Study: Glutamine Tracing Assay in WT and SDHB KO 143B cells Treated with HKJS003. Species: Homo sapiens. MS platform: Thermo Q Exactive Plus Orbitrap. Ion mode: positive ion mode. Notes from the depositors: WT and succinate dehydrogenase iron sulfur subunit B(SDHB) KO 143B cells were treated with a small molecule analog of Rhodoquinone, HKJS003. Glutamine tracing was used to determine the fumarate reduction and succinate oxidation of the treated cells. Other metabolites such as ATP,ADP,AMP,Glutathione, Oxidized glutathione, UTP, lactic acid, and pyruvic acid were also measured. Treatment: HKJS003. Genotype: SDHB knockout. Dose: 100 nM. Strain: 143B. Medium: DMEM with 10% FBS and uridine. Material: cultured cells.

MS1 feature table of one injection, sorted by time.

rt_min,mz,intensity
12.56,92.050,4.4e4
12.56,108.081,4.3e4
12.56,240.143,4.0e4
12.58,255.098,3.6e5
12.58,137.049,1.5e5
12.58,178.036,5.0e4
12.58,570.458,3.7e4
12.60,93.057,1.4e5
12.60,184.133,3.9e4
12.63,119.090,4.8e5
12.63,94.046,8.2e4
12.63,124.059,5.8e4
12.63,289.041,5.4e4
12.63,221.075,4.6e4
12.63,125.096,3.8e4
12.63,289.274,3.4e4
12.63,315.103,2.9e4
12.65,94.066,5.4e5
12.65,128.071,1.6e5
12.65,183.138,5.9e4
12.65,165.071,5.0e4
12.65,136.112,3.9e4
12.67,131.086,9.9e4
12.67,133.076,7.6e4
12.67,74.117,4.4e4
12.67,206.055,4.3e4
12.67,107.071,3.5e4
12.67,172.112,3.5e4
12.70,137.056,1.4e5
12.70,137.054,1.3e5
12.70,137.084,9.0e4
12.70,91.055,5.7e4
12.70,105.070,5.3e4
12.72,74.061,5.9e5
12.72,137.078,4.2e5
12.72,137.019,1.3e5
12.72,137.088,1.1e5
12.72,232.170,4.5e4
12.75,185.129,4.8e4
12.75,158.137,3.4e4
